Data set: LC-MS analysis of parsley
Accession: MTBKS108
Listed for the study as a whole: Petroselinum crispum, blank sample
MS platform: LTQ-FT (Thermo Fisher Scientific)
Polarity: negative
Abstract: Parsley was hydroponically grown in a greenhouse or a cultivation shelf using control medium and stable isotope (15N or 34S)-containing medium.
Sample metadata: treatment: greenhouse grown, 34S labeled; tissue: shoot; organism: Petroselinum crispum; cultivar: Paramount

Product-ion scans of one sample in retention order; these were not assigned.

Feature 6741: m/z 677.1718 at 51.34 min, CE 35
601.3445: 56
602.3726: 4
617.5686: 8
618.3517: 5
633.5103: 12
634.2629: 13
636.1738: 5
645.1634: 100
646.2456: 7
659.3297: 20

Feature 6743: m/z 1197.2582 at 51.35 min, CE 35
488.1535: 30
974.6727: 30
1122.5648: 23
1135.1809: 100

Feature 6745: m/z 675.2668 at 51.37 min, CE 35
599.3044: 56
643.2342: 100

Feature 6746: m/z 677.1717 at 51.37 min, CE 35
601.1691: 53
617.1809: 5
618.2665: 9
633.2839: 6
634.2393: 26
645.1520: 100
646.2136: 15
659.6055: 6

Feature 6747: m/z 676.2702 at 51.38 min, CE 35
599.3309: 49
600.2757: 21
643.2746: 100
644.1694: 33

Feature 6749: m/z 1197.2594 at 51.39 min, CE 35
634.1919: 100
674.3428: 28
739.5637: 15
779.7236: 53
806.1065: 10
856.5537: 15
927.5172: 43
933.1805: 94
959.0626: 26
1016.1624: 43
1021.1600: 11
1067.0227: 25
1068.4348: 29
1178.0022: 69
1179.3322: 56

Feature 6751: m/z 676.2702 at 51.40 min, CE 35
599.3181: 51
600.3238: 51
643.1865: 100
644.2074: 93

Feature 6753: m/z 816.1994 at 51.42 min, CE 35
605.1430: 15
771.5928: 17
772.2024: 100
797.1286: 6

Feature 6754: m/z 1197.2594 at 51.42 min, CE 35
633.5062: 42
681.8324: 30
903.7841: 57
926.6735: 61
971.4584: 42
992.4460: 69
1003.1752: 73
1053.3245: 100
1082.1038: 35

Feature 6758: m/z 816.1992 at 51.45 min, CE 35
605.0748: 16
771.3640: 17
772.1083: 100

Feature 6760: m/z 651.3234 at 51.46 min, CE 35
475.3240: 100
589.3514: 14
633.4852: 16

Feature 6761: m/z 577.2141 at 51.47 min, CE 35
241.0885: 14
299.1174: 9
301.2578: 8
355.3448: 5
373.4059: 10
423.0712: 5
445.1909: 10
516.1014: 4
517.2952: 63
531.3380: 11
533.2305: 100
534.6428: 7
535.3110: 99
559.3586: 9

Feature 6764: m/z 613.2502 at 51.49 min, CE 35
193.0046: 86
233.1262: 18
234.9664: 14
275.2051: 99
285.1878: 9
311.3088: 13
337.0691: 100
355.2236: 54
377.2917: 67
394.8506: 14
395.4847: 24
399.3444: 16
418.3556: 17
433.3768: 16
437.2318: 14
450.4258: 10
451.0839: 13
463.3918: 8
488.3751: 10
507.2798: 98
509.3001: 15
511.4728: 10
527.0407: 11
545.0884: 11
553.5090: 15
557.2928: 29
569.2850: 29
595.2054: 94

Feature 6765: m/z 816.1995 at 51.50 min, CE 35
605.2669: 8
772.0714: 100

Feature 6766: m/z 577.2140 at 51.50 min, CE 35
241.2332: 14
299.0489: 5
301.1909: 4
355.3531: 8
373.3967: 12
415.2381: 5
444.7343: 8
475.2142: 5
516.5980: 7
517.3587: 60
531.4477: 22
533.3655: 100
534.6849: 9
535.3974: 74
557.4726: 6
558.4243: 14
559.4501: 9

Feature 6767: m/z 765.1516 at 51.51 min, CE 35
617.1480: 17
635.3161: 5
677.1425: 100
719.1957: 5
720.3504: 18
721.2214: 9
746.1229: 6
747.5345: 7

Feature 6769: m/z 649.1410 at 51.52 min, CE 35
298.9318: 5
335.0826: 5
455.0344: 4
471.3433: 25
472.3446: 100
473.3457: 74
516.9664: 8
532.7837: 9
559.1099: 4
561.2471: 6
562.8493: 11
577.1618: 4
586.2846: 9
587.2778: 12
588.1825: 46
589.1818: 65
603.2776: 7
604.3210: 19
605.2551: 27
606.2274: 39
607.2798: 45
612.5713: 5
613.2373: 7
616.2722: 7
627.1420: 4
630.1700: 41
631.3716: 52

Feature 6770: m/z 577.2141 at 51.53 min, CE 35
241.2626: 8
299.2229: 7
355.2988: 11
372.2378: 5
373.3398: 19
399.1121: 7
415.3318: 6
445.2027: 10
487.2795: 5
516.4156: 7
517.3168: 64
531.4003: 13
533.2092: 63
535.2997: 100
558.7798: 10
559.4415: 6
562.0300: 7

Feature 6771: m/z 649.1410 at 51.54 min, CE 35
284.3514: 6
315.2084: 7
453.6519: 7
455.4506: 14
471.7332: 13
472.7532: 40
473.4608: 100
474.4168: 32
486.6973: 8
487.5017: 7
498.9559: 9
504.2570: 8
521.2241: 6
533.9214: 9
587.4083: 13
588.2781: 8
589.3336: 39
590.2894: 27
604.3154: 11
605.4367: 17
606.2996: 19
607.4473: 6
608.0607: 9
613.4484: 12
614.3434: 10
628.3270: 11
631.2693: 73
632.3895: 61

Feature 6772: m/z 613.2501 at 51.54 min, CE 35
192.9721: 49
205.1955: 8
217.0282: 18
233.2678: 12
235.1813: 18
275.2242: 100
277.1584: 9
337.1403: 86
355.1811: 31
377.2621: 21
417.3715: 17
436.7607: 8
452.3091: 9
453.1467: 9
469.3831: 9
507.3672: 99
509.4625: 11
523.1782: 12
527.1659: 8
537.3881: 12
551.2692: 15
553.6018: 12
557.1512: 32
568.8566: 17
569.5698: 16
571.2053: 8
583.8964: 9
595.2296: 64

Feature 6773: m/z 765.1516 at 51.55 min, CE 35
589.4032: 7
616.9986: 10
635.0458: 5
675.3138: 4
676.9913: 100
719.2102: 6
720.5278: 16
721.2648: 14
746.0467: 5
747.2244: 6

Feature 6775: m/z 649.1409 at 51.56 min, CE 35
454.3959: 5
455.6591: 4
471.2758: 29
472.2791: 100
473.3629: 56
503.2867: 4
517.0998: 6
532.7481: 4
562.9937: 6
586.3657: 12
587.2180: 15
588.1720: 27
589.2850: 47
603.0774: 7
604.2425: 15
605.2344: 18
606.2191: 16
607.3152: 30
613.3889: 7
616.3787: 5
630.3463: 39
631.3092: 48

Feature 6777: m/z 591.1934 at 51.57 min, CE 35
269.2041: 4
291.1125: 4
295.1744: 6
297.2575: 10
384.4266: 5
415.2164: 67
427.1526: 4
437.3404: 4
445.1818: 100
453.1548: 14
488.9812: 11
505.1465: 6
513.4268: 7
529.1591: 6
531.3779: 6
547.2840: 7
549.2380: 8
559.7728: 6
568.7136: 4
573.3469: 30

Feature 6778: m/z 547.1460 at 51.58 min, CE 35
199.1257: 5
241.1844: 5
253.0607: 48
295.0724: 6
299.0840: 75
502.9738: 100

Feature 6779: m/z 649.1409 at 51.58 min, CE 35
298.6926: 4
299.3524: 5
455.1669: 7
471.3333: 8
472.3674: 25
473.3935: 88
474.3063: 15
485.9030: 8
487.3070: 8
488.3041: 4
518.0458: 16
524.1774: 5
525.1060: 4
529.2981: 10
531.9437: 4
546.5803: 5
562.0712: 4
587.2510: 22
588.2664: 9
589.2612: 9
590.4697: 25
605.2890: 12
608.3921: 16
613.1788: 8
614.5097: 9
627.8093: 6
631.2761: 100
632.2668: 46

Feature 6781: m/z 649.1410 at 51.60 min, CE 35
471.5036: 49
472.3206: 100
473.2985: 53
503.2607: 10
504.7191: 4
517.0245: 7
532.9448: 7
562.9521: 12
571.3913: 5
586.2949: 9
587.2482: 14
588.3238: 23
589.2526: 26
603.1707: 5
604.2073: 18
605.2770: 25
606.3179: 12
607.2603: 20
613.1946: 4
630.2786: 36
631.2618: 28

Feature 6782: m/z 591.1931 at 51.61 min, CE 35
399.1481: 5
415.3222: 100
445.1570: 80
447.0756: 5
453.0791: 15
529.3337: 9
531.3247: 5
545.4875: 4
547.2331: 9
549.4094: 9
559.3959: 6
573.3787: 20
576.1283: 5

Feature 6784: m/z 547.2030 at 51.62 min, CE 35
199.0826: 8
241.0867: 9
253.1254: 64
295.1177: 6
299.1151: 71
325.2155: 4
385.0655: 4
502.9799: 100

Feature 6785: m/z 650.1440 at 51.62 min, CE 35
395.2487: 5
440.2562: 6
465.3365: 8
472.3138: 23
473.3361: 100
474.3066: 19
486.3647: 9
487.6854: 8
503.2416: 5
506.1409: 6
513.3080: 7
564.2693: 9
572.5417: 5
587.2900: 17
588.3685: 22
589.4483: 21
590.2941: 19
602.0240: 7
605.0500: 25
606.4727: 5
608.1163: 6
614.1766: 11
616.2076: 5
617.9163: 6
619.7957: 21
622.1449: 6
631.3417: 85
632.3450: 62

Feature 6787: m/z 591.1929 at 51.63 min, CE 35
398.9881: 5
415.1931: 81
427.4454: 10
445.3537: 100
453.0231: 17
488.5591: 4
529.4723: 5
531.2316: 4
547.3083: 4
549.0286: 9
559.5605: 8
572.7314: 9
573.4189: 20

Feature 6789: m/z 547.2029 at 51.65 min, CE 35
199.1436: 12
241.1036: 12
253.1426: 68
295.0707: 9
299.1022: 70
325.2101: 6
502.9808: 100

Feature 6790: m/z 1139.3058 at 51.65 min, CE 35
489.3196: 36
712.5957: 42
868.9962: 69
915.2361: 47
927.3986: 17
975.1893: 22
1078.3007: 22
1120.8115: 100

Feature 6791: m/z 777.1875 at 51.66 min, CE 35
733.1893: 100

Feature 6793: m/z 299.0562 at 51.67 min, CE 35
284.0491: 100

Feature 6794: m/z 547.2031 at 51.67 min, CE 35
199.2082: 18
241.1935: 19
253.0381: 67
263.0116: 4
295.1155: 10
299.1268: 74
325.2422: 11
385.1547: 6
502.9770: 100

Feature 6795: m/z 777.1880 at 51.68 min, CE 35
732.4929: 13
733.1826: 100

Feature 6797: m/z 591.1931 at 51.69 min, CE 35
270.3238: 11
304.2310: 13
397.1869: 8
415.3123: 72
416.2441: 100
428.0643: 21
430.9801: 13
434.1383: 8
445.1803: 63
446.2478: 93
469.3652: 8
479.8039: 10
486.2651: 11
488.3298: 20
494.4745: 7
501.7985: 11
503.2543: 12
506.1176: 7
510.8729: 10
530.2143: 25
531.9975: 29
539.6833: 11
544.9446: 14
545.9157: 14
548.1180: 16
573.1068: 10
574.0795: 43
577.2407: 9

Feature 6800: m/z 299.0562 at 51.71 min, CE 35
284.0888: 100

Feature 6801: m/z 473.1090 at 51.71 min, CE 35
268.0958: 18
269.0534: 100
413.2255: 16

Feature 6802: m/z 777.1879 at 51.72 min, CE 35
733.1237: 100

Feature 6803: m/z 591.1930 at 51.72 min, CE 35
305.9811: 12
343.4120: 9
389.2920: 8
398.2368: 12
415.2167: 93
416.2490: 100
425.0561: 7
434.0485: 5
444.9636: 44
446.2341: 99
477.7605: 11
496.2719: 4
503.9374: 5
508.1711: 16
530.1678: 15
531.4628: 5
532.3729: 9
546.1686: 17
548.1211: 16
550.3387: 6
564.6334: 5
571.1754: 6
573.5886: 24
574.4119: 36

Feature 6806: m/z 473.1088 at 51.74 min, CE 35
268.0973: 17
269.0486: 100
413.1703: 16

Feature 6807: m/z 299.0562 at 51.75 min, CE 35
284.0303: 100

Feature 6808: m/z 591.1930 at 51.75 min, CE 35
255.9969: 5
327.1917: 7
412.4516: 6
413.3401: 6
415.1886: 45
416.4094: 97
419.8122: 12
430.3945: 8
431.9034: 5
445.3364: 36
446.2344: 100
456.4228: 5
457.1007: 6
476.3370: 10
485.5333: 8
502.9035: 6
512.2300: 13
517.3506: 6
520.2036: 7
530.1822: 10
531.5588: 22
548.4130: 8
550.1616: 8
556.6298: 16
560.7262: 5
570.4573: 15
574.3941: 18
575.3708: 5

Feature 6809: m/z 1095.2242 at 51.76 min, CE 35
512.4015: 6
519.6843: 5
534.3287: 12
549.4349: 14
561.4790: 7
605.3504: 7
683.4900: 4
895.1685: 7
899.7249: 6
918.6696: 40
919.5020: 100
1008.5452: 9
1051.5071: 19
1076.2751: 13
1077.3793: 32

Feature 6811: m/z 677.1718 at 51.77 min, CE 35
633.1569: 100

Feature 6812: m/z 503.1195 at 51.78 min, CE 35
284.0449: 8
298.1218: 13
299.1649: 64
443.2433: 13
488.1478: 100

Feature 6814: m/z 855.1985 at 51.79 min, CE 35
309.2522: 11
433.1107: 8
453.2337: 10
537.3656: 8
545.2675: 21
549.0092: 16
562.2706: 7
565.4075: 8
576.0596: 10
579.2001: 21
591.0814: 85
621.3635: 13
623.0110: 18
675.4413: 11
679.4644: 8
681.2275: 57
693.5051: 15
695.6750: 8
698.8200: 10
699.5258: 13
758.3207: 8
769.3171: 32
810.8412: 100
819.3040: 11
823.3066: 8
833.2817: 13
836.4181: 12
837.2606: 25

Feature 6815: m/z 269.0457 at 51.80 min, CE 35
107.0278: 6
116.9874: 7
149.0279: 22
151.0620: 9
159.0751: 7
161.1863: 4
169.1716: 8
181.0575: 15
182.1359: 5
183.0538: 17
196.0769: 7
197.1239: 29
199.0874: 6
201.1668: 20
210.0569: 5
224.1055: 18
225.1721: 100
226.9765: 18
241.1826: 6

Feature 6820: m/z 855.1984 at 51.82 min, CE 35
351.1210: 7
410.9740: 7
417.1719: 8
537.2059: 19
561.2728: 7
563.2003: 9
575.4265: 8
579.4670: 8
587.3244: 8
591.1789: 100
595.1800: 7
619.4678: 9
621.1609: 11
623.1845: 30
624.0604: 8
651.1231: 13
663.4152: 7
678.8260: 11
681.1805: 54
699.2961: 44
721.4450: 7
735.3201: 22
757.2234: 14
807.4852: 7
810.5314: 8
811.2468: 67
824.8953: 8
837.2516: 31

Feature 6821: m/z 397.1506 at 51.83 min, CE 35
159.9460: 6
193.0888: 30
195.2254: 7
235.1847: 100
293.1834: 10
295.1060: 6
299.2396: 5
303.0139: 14
335.3575: 7
336.2468: 8
337.2892: 6
339.9289: 5
353.1566: 28
365.3076: 9
379.0288: 34
382.2155: 6
